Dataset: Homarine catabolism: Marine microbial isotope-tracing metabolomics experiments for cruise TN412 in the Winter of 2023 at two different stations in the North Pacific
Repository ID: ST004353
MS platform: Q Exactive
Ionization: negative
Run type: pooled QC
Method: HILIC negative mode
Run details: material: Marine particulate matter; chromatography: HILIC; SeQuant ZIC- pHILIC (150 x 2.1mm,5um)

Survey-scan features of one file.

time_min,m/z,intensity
6.93,150.066,1.9e5
6.93,133.040,1.8e5
6.93,172.062,1.7e5
6.93,162.067,1.7e5
6.93,186.078,1.6e5
6.93,189.078,1.6e5
6.93,146.071,1.6e5
6.93,173.083,1.5e5
6.93,177.077,1.5e5
6.93,119.024,1.4e5
6.93,198.078,1.3e5
6.93,121.040,1.0e5
6.93,149.046,1.0e5
6.93,138.066,1.0e5
6.93,174.078,8.1e4
6.93,146.035,8.0e4
6.93,239.105,6.6e4
6.93,156.056,4.9e4
6.93,125.035,4.0e4
6.95,440.861,7.0e4
6.95,184.007,4.7e4
6.96,146.965,1.6e5
6.96,212.234,4.1e4
6.98,61.016,3.0e5
6.98,117.928,4.6e4
6.99,61.017,3.7e5
6.99,61.002,2.3e5
6.99,212.239,4.3e4
7.01,92.032,3.7e4
7.02,76.987,5.0e4
7.02,78.966,4.2e4
7.04,107.036,3.7e5
7.07,77.968,4.5e4
7.09,163.062,3.0e5
7.09,148.051,2.8e5
7.09,131.035,2.6e5
7.09,122.035,2.6e5
7.09,95.024,2.5e5
7.09,124.051,2.1e5
7.09,135.067,1.7e5
7.09,108.019,1.6e5
7.09,138.066,1.5e5
7.09,175.062,1.5e5
7.09,97.040,1.3e5
7.09,108.056,1.2e5
7.09,149.046,1.2e5
7.09,84.019,1.1e5
7.09,160.062,1.0e5
7.09,69.008,8.7e4
7.09,152.046,7.5e4
7.09,87.008,5.9e4
7.09,61.036,5.7e4
7.09,164.046,5.7e4
7.09,200.094,4.8e4
7.10,101.980,5.1e4
7.10,148.112,4.5e4
7.13,112.998,3.8e4
7.13,80.916,3.6e4
7.16,61.003,1.2e5
7.16,212.131,4.0e4
7.18,114.935,4.6e4
7.19,124.002,3.9e4
7.19,140.985,3.8e4
7.21,95.979,2.0e5
7.21,107.043,1.9e5
7.21,171.067,1.5e5
7.21,119.060,6.8e4
7.21,199.037,5.1e4
7.21,473.283,3.8e4
7.22,82.040,4.1e5
7.22,135.030,1.7e5
7.22,187.062,5.6e4
7.24,162.078,7.3e4
7.24,202.073,6.1e4
7.24,160.062,4.2e4
7.24,157.012,3.9e4
7.24,148.062,3.8e4
7.26,61.002,1.9e5
7.27,216.089,4.9e4
7.27,110.043,4.0e4
7.29,159.029,1.1e5
7.29,250.037,4.2e4
7.32,377.983,6.3e4
7.32,96.984,4.5e4
7.32,165.077,4.3e4
7.32,146.024,3.9e4
7.32,188.093,3.9e4
7.33,61.036,5.5e4
7.33,76.987,5.1e4
7.33,268.925,4.5e4
7.36,124.051,1.2e5
7.36,61.027,6.1e4
7.36,160.051,5.3e4
7.36,84.044,3.6e4
7.39,61.017,2.3e5
7.41,78.966,4.2e4
7.44,61.036,6.6e4
7.44,101.023,4.5e4
7.44,417.976,4.1e4
7.45,156.942,3.8e4
7.49,152.001,7.7e4
7.50,187.062,5.2e4
7.50,114.935,4.9e4
7.50,211.912,4.0e4
7.50,138.030,3.9e4
7.55,130.086,3.5e5
7.59,199.037,5.7e4
7.61,337.906,7.1e4
7.63,246.930,3.7e4
7.63,336.328,3.7e4
7.64,61.115,1.4e5
7.64,312.012,6.7e4
7.66,155.082,4.9e4
7.69,140.965,4.8e4
7.69,119.034,4.3e4
7.70,148.112,3.7e4
7.75,61.027,6.6e4
7.75,95.975,4.8e4
7.75,171.138,3.8e4
7.77,211.912,6.3e4
7.78,61.017,3.5e5
7.78,161.082,6.7e4
7.78,183.067,4.8e4
7.80,180.052,8.0e4
7.80,119.060,7.6e4
7.80,146.024,3.8e4
7.81,105.045,3.6e5
7.81,101.980,4.0e4
7.83,133.051,4.0e5
7.83,134.035,3.8e5
7.83,82.029,3.4e5
7.83,123.055,3.1e5
7.83,150.066,2.9e5
7.83,171.067,2.8e5
7.83,111.055,2.1e5
7.83,138.066,1.7e5
7.83,162.066,1.7e5
7.83,177.078,1.7e5
7.83,149.046,1.6e5
7.83,76.987,1.5e5
7.83,133.040,1.4e5
7.83,99.019,1.3e5
7.83,146.071,1.3e5
7.83,119.024,1.2e5
7.83,187.062,1.1e5
7.83,161.046,1.1e5
7.83,162.078,1.0e5
7.83,173.046,1.0e5
7.83,164.082,9.8e4
7.83,84.019,8.9e4
7.83,152.046,7.8e4
7.83,216.089,7.6e4
7.83,165.077,7.5e4
7.83,184.062,7.2e4
7.83,148.062,7.1e4
7.83,137.046,7.1e4
7.83,178.062,6.8e4
7.83,139.050,6.3e4
7.83,225.089,6.2e4
7.83,204.089,5.8e4
7.83,95.060,5.8e4
7.83,188.057,5.8e4
7.83,191.057,5.8e4
7.83,96.008,5.6e4
7.83,149.082,5.3e4
7.83,122.071,5.3e4
7.83,243.100,5.1e4
7.83,192.089,5.0e4
7.83,147.030,4.8e4
7.83,203.093,4.8e4
7.83,123.019,4.7e4
7.83,201.089,4.7e4
7.83,196.062,4.7e4
7.83,112.039,4.5e4
7.83,150.030,4.3e4
7.83,143.035,4.2e4
7.83,199.073,3.7e4
7.84,81.045,3.8e5
7.84,122.035,3.8e5
7.84,131.035,3.7e5
7.84,163.062,3.7e5
7.84,100.984,3.7e5
7.84,130.040,3.6e5
7.84,157.051,3.0e5
7.84,118.040,3.0e5
7.84,147.067,2.8e5
7.84,95.024,2.7e5
7.84,108.019,2.6e5
7.84,159.067,2.5e5
7.84,110.035,2.4e5
7.84,65.997,2.4e5
7.84,175.062,2.3e5
7.84,90.009,2.2e5
7.84,124.051,2.2e5
7.84,186.078,2.2e5
7.84,108.056,1.9e5
7.84,67.029,1.8e5
7.84,97.040,1.8e5
7.84,144.056,1.6e5
7.84,135.067,1.6e5
